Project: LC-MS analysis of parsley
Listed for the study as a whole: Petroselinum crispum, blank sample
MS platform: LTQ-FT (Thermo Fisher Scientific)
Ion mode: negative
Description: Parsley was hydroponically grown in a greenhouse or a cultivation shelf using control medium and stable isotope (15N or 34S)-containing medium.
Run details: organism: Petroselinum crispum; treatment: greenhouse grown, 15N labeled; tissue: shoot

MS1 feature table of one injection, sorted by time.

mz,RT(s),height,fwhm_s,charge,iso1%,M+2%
1035.4494,2543,2.0e4,20,-,-,-
749.3601,2543,2.0e4,13,-,-,-
697.1625,2543,1.8e4,29,1,38,-
585.1830,2543,1.7e4,22,1,31,-
641.3034,2544,6.3e4,36,-,-,-
709.1628,2544,5.1e4,12,1,28,-
613.2147,2544,3.2e4,13,-,-,-
841.3145,2544,2.2e4,13,1,47,-
793.3142,2544,2.0e4,13,1,52,-
875.3556,2544,1.9e4,15,1,36,-
657.2765,2547,6.8e4,10,1,31,-
819.2931,2547,3.7e4,12,1,40,-
499.2404,2547,2.5e4,15,-,-,-
453.2348,2547,2.1e4,19,-,-,-
707.2930,2547,2.0e4,11,-,-,-
877.3718,2549,6.0e4,17,1,44,-
1035.2634,2549,5.5e4,11,1,45,-
501.1622,2549,4.6e4,19,1,22,-
893.3092,2549,4.4e4,11,1,44,-
781.2204,2549,4.3e4,17,1,39,-
871.3249,2549,4.2e4,13,1,41,-
843.2569,2549,2.3e4,15,1,45,-
690.6541,2549,2.0e4,25,-,-,-
1015.3674,2551,5.1e4,14,1,48,-
417.1773,2551,4.2e4,29,1,24,-
419.1930,2551,3.0e4,22,1,19,-
713.3038,2551,3.0e4,23,-,-,-
633.2410,2551,2.9e4,24,1,28,-
1107.3196,2551,2.8e4,14,1,56,-
477.1411,2551,2.3e4,15,-,-,-
1195.3745,2551,2.2e4,11,1,50,-
1381.2611,2551,2.2e4,15,-,-,-
777.3195,2551,2.1e4,21,1,51,-
373.1873,2553,9.0e4,21,1,23,-
861.2837,2553,5.9e4,18,1,52,-
959.3417,2553,4.3e4,18,1,50,-
863.4301,2553,3.5e4,18,1,48,-
1023.2639,2553,3.1e4,16,1,51,-
845.3469,2556,9.2e4,14,1,46,12
1069.3797,2556,6.2e4,16,1,54,17
526.2176,2556,4.2e4,19,-,-,-
581.6083,2556,4.2e4,14,-,-,-
835.3622,2556,4.2e4,18,1,39,-
325.0841,2556,4.1e4,11,1,24,-
650.0314,2556,3.7e4,14,-,-,-
651.1683,2556,3.6e4,18,1,40,-
613.9190,2556,3.2e4,21,-,-,-
736.6995,2556,2.9e4,18,-,-,-
480.4610,2556,2.7e4,18,-,-,-
552.5285,2556,2.7e4,29,-,-,-
303.0912,2556,2.2e4,23,-,-,-
761.2518,2556,2.1e4,18,-,-,-
442.0288,2556,2.0e4,7,-,-,-
867.2214,2556,2.0e4,16,-,-,-
1021.3199,2556,1.9e4,33,1,83,-
850.0387,2556,1.8e4,16,-,-,-
409.2834,2556,1.7e4,18,-,-,-
815.2627,2558,5.1e4,18,1,46,-
743.2562,2558,3.8e4,16,1,39,-
526.2068,2558,3.6e4,16,-,-,-
581.5961,2558,3.6e4,24,-,-,-
130.2415,2558,3.5e4,18,-,-,-
667.2100,2558,3.3e4,25,1,33,-
650.0169,2558,3.2e4,16,-,-,-
613.9072,2558,2.9e4,26,-,-,-
652.1740,2558,2.7e4,18,1,61,-
736.6830,2558,2.5e4,16,-,-,-
690.6393,2558,2.5e4,26,-,-,-
480.4520,2558,2.4e4,48,-,-,-
552.5170,2558,2.3e4,18,-,-,-
1105.0108,2558,2.3e4,14,-,-,-
1007.3621,2558,2.2e4,11,1,48,-
545.1886,2558,2.0e4,37,-,-,-
751.3041,2558,2.0e4,26,1,36,-
829.2536,2558,1.9e4,11,-,-,-
326.0925,2558,1.8e4,9,-,-,-
850.0105,2558,1.7e4,24,-,-,-
757.2572,2560,4.3e4,33,1,38,-
325.0877,2560,4.2e4,23,1,24,-
1051.2967,2560,3.6e4,16,1,51,19
652.2093,2560,2.7e4,20,1,27,-
629.1922,2560,2.6e4,18,-,-,-
643.2251,2560,2.4e4,43,-,-,-
325.1002,2560,2.1e4,21,-,-,-
1015.2522,2560,2.0e4,16,-,-,-
685.3302,2560,1.8e4,12,-,-,-
515.1416,2563,5.1e4,18,1,24,-
581.5860,2563,3.4e4,35,-,-,-
650.0054,2563,3.3e4,14,-,-,-
526.1996,2563,3.2e4,31,-,-,-
805.3149,2563,3.0e4,20,1,53,-
689.1496,2563,2.7e4,25,-,-,-
613.8964,2563,2.6e4,31,-,-,-
721.2935,2563,2.6e4,25,1,49,-
969.3264,2563,2.5e4,18,1,73,-
690.6274,2563,2.5e4,14,-,-,-
480.4449,2563,2.3e4,25,-,-,-
841.2061,2563,2.3e4,11,1,28,-
704.1058,2563,2.2e4,21,1,44,-
736.6711,2563,2.2e4,41,-,-,-
552.5083,2563,2.2e4,29,-,-,-
673.1764,2563,2.0e4,23,-,-,-
891.2574,2563,1.8e4,11,-,-,-
857.2736,2565,7.5e4,14,1,39,9
783.3120,2565,5.8e4,14,1,42,-
949.2993,2565,4.6e4,14,1,50,-
427.1981,2565,4.1e4,16,-,-,-
843.2942,2565,3.2e4,16,1,36,-
565.1574,2565,2.8e4,14,-,-,-
859.3617,2565,2.6e4,11,-,-,-
765.3173,2565,2.3e4,14,-,-,-
480.4353,2565,1.8e4,35,-,-,-
471.1879,2565,1.7e4,24,-,-,-
827.3352,2565,1.6e4,16,-,-,-
883.2880,2567,6.7e4,15,1,43,-
531.1727,2567,6.0e4,16,1,19,-
833.3091,2567,4.8e4,14,1,34,-
861.2105,2567,3.7e4,16,1,68,-
965.2578,2567,3.4e4,11,1,33,-
779.3140,2567,3.2e4,11,1,38,-
429.2136,2567,2.2e4,18,-,-,-
873.2688,2567,2.0e4,18,1,64,-
457.2117,2569,7.4e4,15,1,17,-
919.3100,2569,7.0e4,24,1,42,-
861.4133,2569,5.8e4,15,1,50,-
719.2775,2569,4.8e4,15,1,40,-
897.2308,2569,4.7e4,11,1,35,-
455.1695,2569,2.9e4,15,-,-,-
639.1576,2569,1.8e4,13,-,-,-
945.3250,2569,1.6e4,9,-,-,-
697.2353,2571,6.2e4,14,1,39,-
663.1934,2571,4.9e4,14,1,39,-
557.1882,2571,4.4e4,14,1,24,-
871.2519,2571,4.2e4,21,1,49,-
767.2774,2571,3.2e4,12,1,36,-
547.1676,2571,3.2e4,17,-,-,-
981.3562,2571,2.7e4,12,1,44,-
717.2620,2571,2.1e4,29,-,-,-
619.2249,2571,2.0e4,14,-,-,-
581.3184,2573,3.5e4,14,1,32,-
667.2245,2573,3.1e4,14,1,34,-
526.2259,2573,1.9e4,17,-,-,-
581.6182,2573,1.9e4,10,-,-,-
650.0438,2573,1.8e4,40,-,-,-
337.0932,2575,8.1e4,21,1,15,-
875.3919,2575,4.6e4,12,1,38,-
341.1245,2575,3.7e4,8,-,-,-
841.3501,2575,3.5e4,12,1,53,-
441.1771,2575,3.0e4,17,1,23,-
545.2247,2575,2.7e4,17,1,25,-
581.5964,2575,2.6e4,14,-,-,-
393.1771,2575,2.5e4,12,-,-,-
1097.4662,2575,2.5e4,12,1,53,-
857.2001,2575,2.3e4,12,1,35,-
827.2041,2575,2.3e4,14,1,38,-
1049.4085,2575,2.1e4,10,1,65,-
613.9057,2575,1.9e4,14,-,-,-
715.2464,2575,1.7e4,19,1,42,-
655.2552,2577,4.7e4,14,1,31,-
581.6066,2577,2.0e4,23,-,-,-
1055.4198,2577,1.8e4,23,1,56,-
533.2641,2579,7.7e4,12,1,21,-
783.2354,2579,6.4e4,12,1,36,-
1005.3093,2579,5.7e4,14,1,38,-
1039.2940,2579,4.2e4,12,1,57,-
833.3450,2579,3.5e4,17,1,44,-
341.1246,2581,6.0e4,9,1,19,-
957.2512,2581,5.9e4,12,1,50,12
749.1937,2581,5.7e4,14,1,26,-
613.2143,2581,5.2e4,15,1,25,-
753.2250,2581,3.0e4,12,1,35,-
559.2978,2581,2.5e4,12,-,-,-
345.1559,2581,2.2e4,17,-,-,-
631.2612,2581,2.1e4,14,-,-,-
526.1933,2581,2.0e4,53,-,-,-
387.1302,2581,1.9e4,14,-,-,-
979.3094,2581,1.8e4,15,1,47,-
1107.3198,2581,1.7e4,14,1,60,-
1007.3610,2584,3.7e4,17,1,38,-
649.2354,2584,2.4e4,17,1,28,-
959.3763,2584,1.6e4,15,1,45,-
593.2819,2586,4.2e4,21,1,29,-
1101.3222,2586,2.1e4,11,1,61,-
663.2873,2586,2.0e4,21,1,30,-
1011.3925,2586,2.0e4,11,1,41,-
809.2880,2586,1.9e4,25,1,47,-
803.3348,2586,1.8e4,13,1,41,-
1093.2325,2588,3.5e4,15,1,50,21
629.2456,2588,2.3e4,17,1,32,-
526.2142,2588,1.8e4,13,-,-,-
973.4491,2590,4.7e4,15,1,42,-
1069.3051,2590,4.0e4,15,1,55,24
771.1991,2590,3.1e4,23,-,-,-
457.1570,2590,3.0e4,13,1,23,-
517.1205,2590,2.6e4,20,1,26,-
1143.3413,2590,2.1e4,17,1,59,-
1137.2946,2590,2.1e4,21,1,71,-
873.3401,2590,1.9e4,15,1,40,-
955.2732,2590,1.8e4,15,1,56,-
1229.3793,2590,1.6e4,11,-,-,-
543.1726,2592,8.0e4,15,1,23,-
1095.4866,2592,4.1e4,13,1,63,18
405.1771,2592,2.4e4,15,-,-,-
617.2090,2592,2.4e4,13,1,31,-
1005.3817,2592,1.9e4,15,1,43,-
435.1302,2594,2.5e4,17,-,-,-
613.8950,2594,1.7e4,19,-,-,-
881.4029,2597,2.4e4,15,1,54,-
753.1839,2597,2.0e4,13,-,-,-
567.2661,2597,2.0e4,17,-,-,-
919.3093,2597,1.7e4,13,-,-,-
535.1826,2599,1.7e4,15,-,-,-
497.1669,2599,1.7e4,15,-,-,-
591.2662,2601,6.7e4,17,1,25,-
969.4187,2601,6.6e4,19,1,45,11
651.2506,2601,2.9e4,15,1,29,-
637.1417,2601,2.0e4,32,1,31,-
383.1350,2603,4.7e4,8,-,-,-
735.2270,2603,4.2e4,12,1,37,-
517.1568,2603,2.9e4,21,1,24,-
529.1570,2603,2.8e4,19,1,20,41
931.2882,2603,2.3e4,14,1,65,-
1001.2790,2603,2.1e4,12,1,42,-
1381.2227,2603,1.6e4,72,-,-,-
1051.3878,2605,8.7e4,14,1,49,21
847.3249,2605,7.0e4,16,1,43,7
689.2217,2605,5.1e4,10,1,36,-
377.1821,2605,2.4e4,16,-,-,-
581.5961,2605,2.1e4,45,-,-,-
1027.4028,2607,6.4e4,16,1,53,21
347.1716,2607,2.4e4,18,-,-,-
855.3878,2607,1.8e4,21,1,44,-
1097.3937,2607,1.7e4,16,1,64,-
545.1884,2609,8.5e4,14,1,28,-
1093.4349,2609,6.9e4,12,1,42,20
463.1827,2609,6.3e4,14,1,22,-
889.3719,2609,6.0e4,12,1,48,12
1179.3631,2609,5.6e4,12,1,56,-
975.2993,2609,5.1e4,12,1,44,-
341.1246,2609,4.0e4,19,1,17,-
825.2107,2609,2.3e4,21,1,43,-
547.2039,2611,9.0e4,25,1,22,-
1069.4507,2611,3.0e4,10,1,40,-
433.2085,2611,2.7e4,19,1,27,-
913.3725,2611,2.7e4,12,1,52,-
395.1927,2611,2.1e4,14,-,-,-
475.2190,2611,2.1e4,25,-,-,-
771.2356,2611,1.7e4,14,-,-,-
349.1872,2613,2.4e4,15,-,-,-
581.5786,2613,2.0e4,19,-,-,-
649.9912,2613,1.8e4,28,-,-,-
335.1715,2613,1.8e4,23,-,-,-
733.2115,2615,9.4e4,13,1,33,-
977.2573,2615,4.3e4,13,1,53,14
989.3296,2617,3.9e4,13,1,63,-
443.1928,2617,3.3e4,17,1,19,-
1059.3199,2617,3.2e4,22,1,59,-
855.2572,2617,3.0e4,13,1,33,-
711.1782,2617,2.9e4,17,1,36,-
973.3918,2617,2.2e4,15,1,53,-
863.3197,2617,1.7e4,19,1,46,-
613.8994,2617,1.6e4,28,-,-,-
695.2275,2620,7.0e4,13,1,34,-
655.2551,2620,4.4e4,19,1,37,-
485.2244,2620,1.9e4,15,-,-,-
581.1879,2620,1.9e4,17,1,31,-
943.3455,2620,1.8e4,13,1,41,-
649.9995,2620,1.7e4,22,-,-,-
619.1882,2622,5.3e4,13,1,27,-
355.0861,2622,3.1e4,20,1,15,-
413.1457,2622,2.6e4,18,-,-,-
1067.3615,2622,1.7e4,13,1,62,-
1007.4702,2622,1.6e4,18,1,53,-
397.2083,2624,8.2e4,18,1,18,-
843.3240,2624,7.7e4,13,1,45,11
931.3454,2624,4.8e4,18,1,38,28
901.2989,2624,4.6e4,16,1,48,-
991.3453,2624,4.0e4,13,1,58,16
639.1570,2624,3.4e4,18,1,31,-
825.2288,2624,3.0e4,18,1,35,-
1089.3306,2624,1.8e4,13,1,54,-
927.2776,2624,1.6e4,13,1,35,-
465.2709,2626,7.0e4,13,1,19,-
935.4127,2626,2.8e4,16,1,44,-
1005.4549,2628,1.8e4,18,1,61,-
887.3191,2631,3.5e4,13,1,53,-
373.1870,2631,3.2e4,9,1,19,-
649.2351,2631,1.6e4,29,-,-,-
595.2246,2633,5.6e4,39,-,-,-
535.3128,2633,2.5e4,39,1,24,-
385.1507,2633,2.1e4,18,-,-,-
637.1413,2635,3.9e4,16,1,35,-
1017.4395,2635,3.7e4,18,1,55,-
1041.2512,2635,2.2e4,16,1,58,-
537.2194,2635,1.9e4,41,-,-,-
419.1928,2635,1.6e4,20,-,-,-
647.2194,2637,5.8e4,14,1,33,-
573.2323,2637,2.0e4,16,1,22,-
801.2825,2637,1.9e4,11,1,43,-
593.2090,2640,3.5e4,18,-,-,-
547.1312,2640,3.1e4,21,1,21,-
893.2926,2640,2.3e4,14,1,55,-
729.2550,2640,2.0e4,18,1,36,-
503.1411,2640,1.9e4,23,-,-,-
567.2661,2642,6.9e4,14,1,24,-
923.3040,2642,5.6e4,14,1,37,10
711.3444,2642,4.6e4,18,1,35,-
463.2190,2642,4.1e4,25,-,-,-
665.3029,2642,3.5e4,36,1,30,-
521.2608,2642,2.6e4,14,1,23,-
727.3028,2642,2.6e4,16,1,33,-
631.2612,2642,1.9e4,18,1,30,-
473.2033,2642,1.6e4,43,-,-,-
465.2347,2644,2.2e4,14,1,21,-
429.2135,2644,2.1e4,16,-,-,-
321.1477,2644,2.0e4,23,1,18,-
461.2397,2644,1.8e4,16,-,-,-
523.2190,2647,6.1e4,14,1,24,-
569.2243,2647,6.1e4,14,1,25,-
787.2090,2647,4.1e4,14,1,42,-
519.1724,2647,2.9e4,16,1,18,-
369.1194,2647,1.7e4,18,-,-,-
625.3078,2647,1.7e4,45,1,42,-
545.2248,2649,4.0e4,16,1,27,27
619.2610,2649,3.0e4,21,1,23,-
551.2353,2649,2.2e4,43,-,-,-
917.4031,2651,7.6e4,14,1,43,13
311.0987,2651,6.2e4,16,1,12,-
371.1715,2651,4.1e4,11,1,20,-
613.1778,2651,1.7e4,27,1,25,-
564.2304,2651,1.6e4,11,-,-,-
537.2119,2651,1.6e4,9,-,-,-
487.1825,2651,1.6e4,18,-,-,-
619.1883,2654,6.6e4,16,1,34,-
999.4084,2654,4.5e4,12,1,51,13
415.1613,2654,2.8e4,22,1,19,-
377.1820,2654,2.3e4,34,-,-,-
771.2714,2658,5.7e4,16,1,51,-
535.1826,2658,4.0e4,18,1,35,16
853.2779,2658,3.7e4,11,1,29,-
875.2979,2658,3.2e4,13,1,34,-
729.3914,2658,2.2e4,27,1,40,-
647.2921,2658,2.1e4,16,1,31,-
687.2870,2658,1.6e4,14,1,33,-
711.2141,2661,7.9e4,16,1,31,8
269.1034,2661,2.3e4,20,-,-,-
361.1508,2661,2.3e4,23,-,-,-
355.1038,2661,2.2e4,20,-,-,-
703.1671,2663,3.5e4,13,1,34,-
591.1722,2663,3.4e4,37,-,-,-
533.1880,2663,1.9e4,18,-,-,-
717.2612,2663,1.9e4,18,1,35,-
715.3759,2665,6.8e4,13,1,30,7
821.3812,2665,3.6e4,13,1,41,-
347.0569,2665,3.3e4,20,1,15,-
373.1507,2665,2.2e4,18,-,-,-
385.1508,2665,1.9e4,16,-,-,-
683.2557,2665,1.8e4,11,-,-,-
433.1144,2667,5.2e4,13,1,19,-
935.2458,2667,3.0e4,11,1,33,-
657.2035,2667,2.8e4,16,1,32,-
631.1885,2667,2.6e4,13,1,33,-
595.2613,2667,2.0e4,18,1,24,-
685.2715,2667,1.8e4,27,1,35,-
303.0671,2669,4.7e4,20,1,15,-
741.2609,2669,3.2e4,16,1,34,-
633.2403,2669,2.6e4,18,1,32,-
581.6032,2669,1.8e4,29,-,-,-
295.0827,2669,1.8e4,20,-,-,-
927.1997,2671,6.5e4,11,1,37,12
625.1413,2671,4.7e4,16,1,26,-
417.2135,2671,3.3e4,16,1,23,-
537.3285,2671,2.2e4,25,1,30,-
609.1465,2674,8.1e4,14,1,25,-
755.1828,2674,4.9e4,14,1,38,-
733.2135,2674,3.7e4,14,1,33,-
583.3340,2674,3.3e4,25,1,30,-
621.1462,2674,2.7e4,19,1,32,-
713.3602,2674,2.5e4,12,1,31,-
485.1670,2674,2.3e4,14,1,25,-
421.1143,2674,2.0e4,14,-,-,-
665.1359,2676,5.0e4,21,1,26,-
733.2743,2676,3.9e4,14,1,29,28
467.1199,2676,3.9e4,14,1,19,-
709.3287,2676,3.4e4,14,1,27,-
635.1260,2676,2.5e4,19,1,37,-
817.3138,2676,2.0e4,14,1,35,-
619.2244,2676,1.8e4,17,1,31,-
677.2851,2676,1.8e4,14,-,-,-
581.5945,2676,1.8e4,34,-,-,-
1069.3046,2676,1.7e4,27,1,46,-
761.3238,2676,1.6e4,17,1,32,-
650.0131,2676,1.6e4,21,-,-,-
781.2196,2678,3.0e4,16,1,40,-
857.2002,2678,2.7e4,21,1,37,-
395.1927,2678,2.3e4,16,-,-,-
761.2662,2681,5.5e4,30,1,36,-
1017.4395,2681,5.2e4,21,1,52,-
547.1675,2681,2.4e4,16,-,-,-
729.2550,2681,2.1e4,19,1,45,-
